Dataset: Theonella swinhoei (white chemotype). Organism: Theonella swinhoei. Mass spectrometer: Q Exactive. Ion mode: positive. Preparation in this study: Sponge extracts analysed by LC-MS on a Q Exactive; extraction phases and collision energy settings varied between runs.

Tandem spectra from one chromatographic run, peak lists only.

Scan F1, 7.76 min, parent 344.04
- 89.0603 (17)
- 98.9847 (100)
- 106.0523 (5)
- 113.0601 (3)
- 133.0861 (12)
- 174.9923 (38)
- 175.0753 (3)
- 176.9892 (8)
- 177.1122 (2)
- 251.0001 (5)
- 252.9970 (3)

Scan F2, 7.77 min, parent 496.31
- 113.0601 (35)
- 133.0861 (21)
- 151.1118 (13)
- 169.1222 (5)
- 177.0917 (5)
- 177.1127 (4)
- 179.1066 (22)
- 195.1017 (20)
- 197.1173 (94)
- 198.1207 (11)
- 239.1278 (49)
- 240.1311 (10)
- 241.1434 (100)
- 242.1467 (16)

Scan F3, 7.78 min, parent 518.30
- 113.0601 (12)
- 133.0861 (59)
- 167.0557 (25)
- 173.0598 (58)
- 174.0633 (9)
- 175.0755 (100)
- 176.0788 (13)
- 177.1123 (13)
- 201.0912 (15)
- 217.0860 (13)
- 219.1017 (29)
- 299.0616 (78)
- 300.0621 (19)
- 344.9761 (21)

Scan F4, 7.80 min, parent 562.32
- 133.0861 (52)
- 173.0599 (66)
- 174.0632 (10)
- 175.0755 (100)
- 176.0788 (14)
- 177.0819 (5)
- 177.1122 (14)
- 201.0911 (14)
- 217.0861 (17)
- 219.1017 (35)
- 220.1049 (5)
- 309.1333 (4)
- 545.2959 (6)
- 547.3137 (11)

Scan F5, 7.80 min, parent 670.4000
- 151.1119 (13)
- 177.0911 (12)
- 179.1067 (22)
- 195.1017 (23)
- 197.1173 (53)
- 239.1278 (99)
- 240.1313 (15)
- 241.1433 (100)
- 297.1695 (14)
- 359.0285 (19)
- 360.0284 (17)
- 361.0261 (16)
- 369.1909 (54)
- 370.1943 (15)

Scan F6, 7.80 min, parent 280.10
- 90.9483 (4)
- 113.0601 (4)
- 118.9429 (6)
- 136.9534 (6)
- 149.0235 (100)
- 150.0268 (10)
- 158.9741 (8)
- 160.9896 (15)
- 173.0598 (5)
- 176.9847 (17)
- 179.0003 (42)
- 180.0030 (3)
- 190.0287 (5)
- 230.8685 (3)

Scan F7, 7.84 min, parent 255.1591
- 57.0707 (26)
- 69.0706 (14)
- 71.0863 (12)
- 89.0603 (34)
- 98.9847 (27)
- 107.0859 (21)
- 109.1016 (21)
- 123.1171 (22)
- 133.0862 (12)
- 153.0910 (77)
- 191.1431 (26)
- 209.1536 (100)
- 210.1569 (17)
- 255.1587 (31)

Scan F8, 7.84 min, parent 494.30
- 113.0600 (22)
- 133.0860 (21)
- 149.0961 (5)
- 151.1116 (10)
- 169.1224 (5)
- 177.0910 (9)
- 177.1123 (4)
- 179.1066 (22)
- 195.1016 (36)
- 196.1053 (4)
- 197.1172 (92)
- 239.1276 (85)
- 240.1310 (13)
- 241.1432 (100)

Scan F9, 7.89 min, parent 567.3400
- 133.0860 (13)
- 135.0805 (5)
- 163.0753 (16)
- 179.1065 (7)
- 181.0859 (13)
- 181.1217 (3)
- 197.1172 (4)
- 207.1015 (11)
- 225.1120 (100)
- 226.1153 (10)
- 239.1277 (4)
- 241.1434 (7)
- 269.1378 (6)
- 313.1638 (4)

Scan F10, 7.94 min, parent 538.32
- 113.0600 (22)
- 133.0860 (17)
- 151.1117 (9)
- 167.0555 (18)
- 179.1065 (20)
- 195.1016 (28)
- 197.1172 (76)
- 239.1276 (76)
- 240.1309 (11)
- 241.1432 (100)
- 299.0613 (57)
- 300.0619 (22)
- 301.0591 (14)
- 344.9759 (11)

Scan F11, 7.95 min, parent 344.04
- 89.0603 (15)
- 98.9846 (100)
- 106.0523 (10)
- 113.0601 (2)
- 133.0860 (10)
- 167.0703 (4)
- 174.9922 (39)
- 175.0751 (3)
- 176.9891 (8)
- 250.9999 (5)
- 252.9971 (3)

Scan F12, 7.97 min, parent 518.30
- 113.0600 (10)
- 133.0860 (44)
- 149.0448 (11)
- 167.0555 (29)
- 173.0597 (42)
- 175.0753 (73)
- 177.1124 (10)
- 201.0910 (12)
- 217.0859 (10)
- 219.1015 (21)
- 299.0613 (100)
- 300.0619 (24)
- 344.9761 (26)
- 359.0280 (12)

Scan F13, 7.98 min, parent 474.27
- 105.0339 (27)
- 113.0600 (20)
- 133.0860 (82)
- 173.0597 (56)
- 174.0631 (11)
- 175.0754 (100)
- 176.0787 (12)
- 177.1122 (17)
- 201.0910 (21)
- 217.0858 (11)
- 219.1013 (23)
- 225.0428 (8)
- 239.0949 (9)
- 299.0619 (7)

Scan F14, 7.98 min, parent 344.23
- 89.0603 (15)
- 98.9846 (100)
- 106.0522 (9)
- 133.0860 (10)
- 167.0703 (5)
- 174.9921 (37)
- 175.0751 (3)
- 176.9889 (8)
- 250.9999 (5)
- 252.9969 (3)

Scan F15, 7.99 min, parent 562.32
- 133.0860 (61)
- 173.0598 (65)
- 174.0630 (11)
- 175.0754 (100)
- 176.0788 (13)
- 177.0821 (6)
- 177.1123 (15)
- 201.0910 (16)
- 217.0860 (19)
- 219.1017 (36)
- 220.1046 (6)
- 239.1276 (5)
- 545.2960 (6)
- 547.3134 (10)

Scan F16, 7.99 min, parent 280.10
- 90.9482 (4)
- 113.0600 (5)
- 118.9428 (12)
- 130.9792 (3)
- 136.9532 (11)
- 148.9910 (3)
- 149.0233 (100)
- 150.0266 (10)
- 158.9739 (15)
- 160.9895 (28)
- 173.0597 (10)
- 176.9845 (25)
- 179.0001 (67)
- 180.0026 (5)

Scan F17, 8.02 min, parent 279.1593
- 57.0707 (17)
- 90.9482 (6)
- 113.0601 (5)
- 118.9429 (21)
- 130.9792 (4)
- 136.9533 (21)
- 148.9909 (4)
- 149.0234 (100)
- 150.0266 (10)
- 158.9739 (15)
- 160.9895 (22)
- 173.0598 (9)
- 176.9846 (24)
- 179.0001 (51)

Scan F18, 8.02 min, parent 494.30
- 113.0600 (22)
- 133.0860 (20)
- 149.0961 (5)
- 151.1117 (9)
- 167.0703 (4)
- 169.1222 (4)
- 177.0909 (10)
- 179.1066 (21)
- 195.1016 (36)
- 196.1049 (5)
- 197.1171 (88)
- 239.1276 (88)
- 240.1309 (15)
- 241.1431 (100)

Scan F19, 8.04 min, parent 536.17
- 133.0860 (15)
- 149.0449 (11)
- 167.0555 (28)
- 177.0907 (6)
- 195.1016 (24)
- 239.0961 (9)
- 239.1276 (73)
- 281.0504 (7)
- 299.0615 (100)
- 300.0621 (26)
- 301.0593 (11)
- 344.9760 (21)
- 359.0282 (12)
- 415.0364 (9)

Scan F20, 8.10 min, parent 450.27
- 98.9846 (7)
- 106.0522 (5)
- 113.0600 (20)
- 133.0860 (17)
- 149.0962 (5)
- 151.1118 (8)
- 177.0910 (9)
- 179.1066 (17)
- 195.1017 (47)
- 196.1052 (6)
- 197.1173 (86)
- 239.1277 (100)
- 240.1311 (16)
- 241.1433 (96)

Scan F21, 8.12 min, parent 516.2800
- 113.0601 (19)
- 133.0860 (33)
- 153.0910 (4)
- 157.0860 (3)
- 167.0703 (4)
- 173.0598 (100)
- 174.0630 (12)
- 175.0754 (92)
- 177.1121 (8)
- 189.0909 (4)
- 201.0910 (17)
- 217.0859 (22)
- 219.1015 (27)
- 501.2694 (5)

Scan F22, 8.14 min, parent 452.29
- 113.0600 (25)
- 133.0860 (16)
- 151.1118 (10)
- 169.1223 (5)
- 177.0911 (8)
- 179.1067 (22)
- 195.1016 (33)
- 196.1050 (5)
- 197.1173 (98)
- 198.1206 (13)
- 239.1277 (74)
- 240.1311 (16)
- 241.1434 (100)
- 242.1466 (18)

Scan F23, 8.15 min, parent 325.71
- 89.0602 (5)
- 98.9846 (100)
- 113.0600 (13)
- 133.0860 (3)
- 174.9921 (13)

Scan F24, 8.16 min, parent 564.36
- 133.0860 (73)
- 149.0960 (10)
- 175.0754 (73)
- 176.0788 (14)
- 177.0907 (12)
- 177.1123 (17)
- 195.1017 (25)
- 201.0910 (12)
- 219.1016 (24)
- 225.1118 (6)
- 239.1276 (100)
- 240.1308 (12)
- 241.1431 (6)
- 547.3120 (10)

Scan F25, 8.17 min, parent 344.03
- 89.0603 (16)
- 98.9847 (100)
- 106.0523 (5)
- 109.1015 (2)
- 113.0601 (3)
- 133.0860 (10)
- 167.0703 (4)
- 174.9922 (39)
- 175.0753 (3)
- 176.9891 (8)
- 251.0001 (5)
- 252.9969 (3)

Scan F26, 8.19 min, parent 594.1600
- 133.0860 (19)
- 135.0805 (11)
- 163.0753 (19)
- 169.0495 (11)
- 179.1066 (10)
- 181.0858 (12)
- 207.1015 (11)
- 225.1120 (100)
- 226.1154 (9)
- 239.0948 (10)
- 285.0094 (28)
- 286.0096 (7)
- 299.0614 (12)
- 355.0697 (14)

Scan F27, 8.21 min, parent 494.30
- 113.0599 (20)
- 133.0859 (21)
- 149.0962 (5)
- 151.1116 (11)
- 169.1222 (5)
- 177.0908 (11)
- 177.1120 (4)
- 179.1065 (22)
- 195.1015 (40)
- 196.1051 (5)
- 197.1171 (87)
- 239.1275 (90)
- 240.1309 (14)
- 241.1431 (100)

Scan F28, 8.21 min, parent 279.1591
- 57.0708 (18)
- 72.9378 (3)
- 90.9482 (5)
- 113.0601 (4)
- 118.9429 (17)
- 130.9792 (4)
- 136.9532 (15)
- 148.9899 (3)
- 149.0234 (100)
- 150.0266 (10)
- 158.9739 (12)
- 160.9895 (16)
- 176.9846 (19)
- 179.0001 (39)

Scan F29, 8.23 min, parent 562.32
- 133.0860 (54)
- 173.0598 (59)
- 174.0632 (10)
- 175.0754 (100)
- 176.0787 (13)
- 177.0822 (6)
- 177.1122 (15)
- 201.0910 (15)
- 217.0860 (14)
- 219.1016 (33)
- 220.1048 (5)
- 309.1342 (5)
- 545.2952 (6)
- 547.3134 (9)

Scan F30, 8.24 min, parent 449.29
- 113.0600 (3)
- 121.1013 (3)
- 133.0859 (12)
- 141.0909 (2)
- 149.0961 (5)
- 167.1066 (2)
- 177.0908 (9)
- 177.1120 (2)
- 195.1015 (46)
- 196.1048 (5)
- 239.1275 (100)
- 240.1307 (14)

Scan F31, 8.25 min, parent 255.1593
- 57.0708 (30)
- 69.0707 (17)
- 83.0862 (16)
- 89.0603 (48)
- 98.9847 (33)
- 107.0859 (18)
- 109.1016 (22)
- 123.1171 (21)
- 133.0861 (20)
- 153.0911 (65)
- 191.1431 (24)
- 209.1536 (100)
- 210.1569 (16)
- 255.1588 (41)

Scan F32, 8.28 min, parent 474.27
- 105.0339 (25)
- 106.0523 (12)
- 113.0601 (24)
- 133.0860 (76)
- 167.0704 (10)
- 173.0598 (60)
- 174.0631 (8)
- 175.0754 (100)
- 176.0790 (12)
- 177.1122 (16)
- 201.0911 (25)
- 217.0862 (11)
- 219.1015 (22)
- 459.2574 (5)

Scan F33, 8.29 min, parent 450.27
- 113.0601 (7)
- 121.1015 (2)
- 133.0861 (11)
- 149.0961 (5)
- 151.1119 (3)
- 167.1066 (3)
- 177.0910 (9)
- 179.1067 (8)
- 195.1017 (45)
- 196.1053 (7)
- 197.1174 (38)
- 239.1277 (100)
- 240.1311 (16)
- 241.1435 (41)

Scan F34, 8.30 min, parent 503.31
- 105.0339 (15)
- 113.0601 (100)
- 114.0634 (29)
- 133.0860 (75)
- 134.0893 (7)
- 159.0441 (20)
- 175.0755 (20)
- 177.1125 (12)
- 178.0916 (7)
- 219.1016 (8)
- 239.1279 (8)
- 311.1493 (5)
- 418.9951 (6)
- 501.2665 (11)

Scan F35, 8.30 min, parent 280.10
- 90.9482 (4)
- 113.0600 (5)
- 118.9428 (10)
- 136.9532 (9)
- 148.9899 (3)
- 149.0233 (100)
- 150.0266 (10)
- 158.9739 (11)
- 160.9894 (23)
- 176.9845 (19)
- 179.0000 (63)
- 180.0025 (4)
- 190.0285 (4)
- 230.8682 (3)

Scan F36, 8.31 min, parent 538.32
- 113.0600 (17)
- 133.0860 (17)
- 151.1118 (9)
- 167.0556 (13)
- 179.1067 (19)
- 195.1017 (28)
- 197.1173 (75)
- 239.1277 (82)
- 240.1311 (13)
- 241.1433 (100)
- 299.0616 (45)
- 300.0622 (16)
- 301.0589 (11)
- 344.9763 (10)

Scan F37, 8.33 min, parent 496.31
- 113.0600 (28)
- 133.0860 (17)
- 149.0962 (4)
- 151.1117 (12)
- 169.1224 (5)
- 177.0910 (6)
- 179.1066 (23)
- 195.1017 (20)
- 197.1172 (88)
- 198.1206 (12)
- 239.1276 (53)
- 240.1309 (10)
- 241.1432 (100)
- 242.1466 (16)

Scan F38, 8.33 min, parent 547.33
- 114.0633 (25)
- 131.0704 (6)
- 133.0860 (100)
- 134.0892 (10)
- 175.0755 (29)
- 177.0835 (8)
- 177.1123 (20)
- 178.0912 (8)
- 219.1019 (16)
- 237.1120 (12)
- 239.1285 (9)
- 293.1374 (10)
- 531.2805 (7)
- 545.2944 (21)

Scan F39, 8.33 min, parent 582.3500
- 133.0860 (19)
- 149.0959 (5)
- 151.1116 (10)
- 169.1222 (4)
- 177.0909 (9)
- 177.1121 (4)
- 179.1065 (20)
- 195.1015 (24)
- 197.1172 (67)
- 239.1275 (77)
- 240.1308 (12)
- 241.1431 (100)
- 283.1532 (4)
- 285.1683 (4)

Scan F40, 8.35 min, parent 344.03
- 89.0602 (12)
- 98.9846 (100)
- 113.0600 (3)
- 133.0859 (8)
- 174.9921 (39)
- 175.0752 (4)
- 176.9890 (8)
- 250.9998 (5)
- 252.9968 (3)

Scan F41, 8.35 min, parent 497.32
- 113.0600 (31)
- 123.1169 (4)
- 133.0860 (16)
- 151.1118 (13)
- 169.1223 (5)
- 173.0596 (11)
- 177.1126 (4)
- 179.1066 (24)
- 197.1172 (88)
- 198.1205 (12)
- 239.1275 (7)
- 240.1311 (8)
- 241.1432 (100)
- 242.1465 (17)

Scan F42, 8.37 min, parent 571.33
- 133.0860 (100)
- 157.0861 (12)
- 167.0704 (22)
- 177.0833 (14)
- 177.1124 (21)
- 183.1015 (14)
- 185.0808 (20)
- 197.1172 (8)
- 225.1118 (9)
- 227.1277 (26)
- 237.1121 (8)
- 241.1433 (9)
- 309.1332 (8)
- 569.3149 (28)

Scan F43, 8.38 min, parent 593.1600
- 133.0860 (34)
- 135.0806 (8)
- 163.0753 (20)
- 179.1065 (9)
- 181.0859 (10)
- 181.1221 (15)
- 207.1015 (14)
- 225.1119 (100)
- 239.0945 (19)
- 285.0092 (51)
- 286.0096 (13)
- 299.0614 (23)
- 355.0696 (26)
- 356.0695 (8)

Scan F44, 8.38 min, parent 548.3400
- 114.0633 (10)
- 133.0860 (100)
- 134.0895 (7)
- 175.0750 (6)
- 177.0837 (6)
- 177.1123 (20)
- 178.0910 (5)
- 225.0425 (5)
- 239.0941 (13)
- 239.1274 (7)
- 293.1379 (9)
- 299.0621 (6)
- 311.1483 (6)
- 546.2969 (5)

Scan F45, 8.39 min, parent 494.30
- 113.0600 (23)
- 133.0860 (24)
- 149.0961 (6)
- 151.1117 (10)
- 169.1220 (5)
- 177.0909 (11)
- 177.1121 (5)
- 179.1066 (21)
- 195.1016 (40)
- 196.1053 (5)
- 197.1172 (88)
- 239.1276 (94)
- 240.1310 (15)
- 241.1432 (100)

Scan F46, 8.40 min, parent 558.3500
- 131.0703 (4)
- 133.0860 (62)
- 153.0909 (35)
- 155.0703 (3)
- 157.0860 (5)
- 167.0700 (6)
- 173.0596 (100)
- 177.0831 (5)
- 177.1122 (13)
- 178.0911 (9)
- 217.0857 (23)
- 237.1111 (4)
- 239.1271 (6)
- 347.1116 (12)

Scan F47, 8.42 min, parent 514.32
- 113.0601 (46)
- 131.0704 (4)
- 133.0860 (75)
- 134.0893 (5)
- 153.0910 (34)
- 155.0702 (6)
- 157.0861 (8)
- 167.0703 (6)
- 173.0597 (100)
- 177.1123 (16)
- 178.0912 (7)
- 217.0859 (21)
- 239.1278 (7)
- 311.1489 (4)

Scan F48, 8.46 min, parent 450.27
- 106.0524 (3)
- 113.0600 (17)
- 123.1172 (2)
- 133.0861 (11)
- 151.1117 (9)
- 167.0701 (2)
- 169.1221 (4)
- 177.0908 (4)
- 179.1066 (19)
- 195.1017 (16)
- 197.1172 (86)
- 239.1277 (36)
- 240.1312 (6)
- 241.1432 (100)

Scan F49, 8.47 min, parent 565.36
- 133.0860 (100)
- 134.0895 (10)
- 151.1118 (11)
- 175.0757 (10)
- 177.0904 (7)
- 177.1124 (25)
- 178.0916 (9)
- 179.1065 (19)
- 195.1015 (13)
- 197.1170 (33)
- 223.0965 (8)
- 239.1277 (57)
- 240.1307 (9)
- 241.1433 (57)

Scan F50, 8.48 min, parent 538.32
- 113.0600 (17)
- 133.0860 (20)
- 151.1116 (9)
- 167.0555 (9)
- 177.0909 (10)
- 179.1066 (20)
- 195.1016 (31)
- 197.1172 (74)
- 239.1277 (94)
- 240.1311 (13)
- 241.1433 (100)
- 299.0614 (31)
- 300.0620 (12)
- 301.0591 (7)

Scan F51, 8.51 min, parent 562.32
- 131.0706 (6)
- 133.0860 (100)
- 173.0597 (56)
- 174.0633 (9)
- 175.0754 (90)
- 176.0785 (12)
- 177.1122 (24)
- 201.0910 (14)
- 217.0863 (13)
- 219.1015 (30)
- 220.1049 (5)
- 369.1905 (6)
- 545.2947 (6)
- 547.3129 (10)

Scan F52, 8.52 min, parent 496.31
- 113.0599 (28)
- 133.0860 (21)
- 149.0960 (5)
- 151.1116 (11)
- 169.1226 (5)
- 177.0909 (7)
- 179.1065 (23)
- 195.1015 (24)
- 197.1171 (86)
- 198.1205 (12)
- 239.1275 (59)
- 240.1310 (12)
- 241.1431 (100)
- 242.1465 (16)

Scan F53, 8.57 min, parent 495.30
- 113.0600 (24)
- 133.0859 (20)
- 149.0960 (5)
- 151.1117 (11)
- 177.0909 (9)
- 179.1066 (20)
- 195.1016 (35)
- 196.1047 (5)
- 197.1172 (89)
- 198.1204 (10)
- 239.1276 (82)
- 240.1308 (12)
- 241.1431 (100)
- 242.1465 (12)

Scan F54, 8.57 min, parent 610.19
- 133.0859 (72)
- 167.0555 (18)
- 179.1065 (29)
- 197.1171 (51)
- 225.1119 (56)
- 239.0948 (45)
- 239.1273 (63)
- 241.1431 (100)
- 285.0092 (73)
- 286.0092 (17)
- 299.0613 (46)
- 355.0694 (87)
- 356.0699 (29)
- 418.9946 (19)

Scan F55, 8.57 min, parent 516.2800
- 113.0600 (30)
- 131.0704 (5)
- 133.0860 (63)
- 153.0910 (18)
- 157.0859 (13)
- 167.0704 (6)
- 173.0597 (100)
- 174.0630 (13)
- 175.0753 (81)
- 177.1122 (16)
- 201.0910 (19)
- 217.0859 (20)
- 219.1016 (26)
- 501.2694 (5)

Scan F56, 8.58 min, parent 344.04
- 89.0603 (23)
- 98.9846 (100)
- 113.0600 (3)
- 114.0916 (5)
- 133.0860 (17)
- 174.9921 (38)
- 175.0752 (3)
- 176.9890 (8)
- 177.1120 (3)
- 250.9998 (5)
- 252.9968 (3)

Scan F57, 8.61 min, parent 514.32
- 113.0600 (41)
- 114.0633 (3)
- 131.0704 (4)
- 133.0860 (74)
- 134.0894 (5)
- 141.0910 (4)
- 153.0910 (25)
- 154.0945 (3)
- 157.0859 (22)
- 167.0702 (9)
- 171.1378 (3)
- 173.0597 (100)
- 177.1122 (16)
- 217.0859 (23)

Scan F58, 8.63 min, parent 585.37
- 123.1170 (4)
- 133.0860 (19)
- 151.1117 (12)
- 169.1223 (5)
- 173.0597 (7)
- 177.1123 (5)
- 179.1065 (23)
- 197.1172 (67)
- 198.1205 (10)
- 239.1275 (12)
- 240.1311 (9)
- 241.1432 (100)
- 242.1465 (17)
- 243.1221 (5)

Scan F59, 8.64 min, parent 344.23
- 89.0603 (22)
- 98.9846 (100)
- 114.0916 (4)
- 133.0860 (15)
- 174.9921 (39)
- 175.0754 (3)
- 176.9891 (8)
- 177.1122 (3)
- 250.9999 (5)
- 252.9965 (3)

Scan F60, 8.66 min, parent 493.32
- 113.0600 (3)
- 121.1012 (3)
- 133.0859 (15)
- 141.0908 (2)
- 149.0961 (6)
- 167.1065 (3)
- 177.0909 (11)
- 177.1119 (3)
- 195.1015 (40)
- 196.1049 (4)
- 239.1275 (100)
- 240.1308 (13)
- 283.1523 (2)
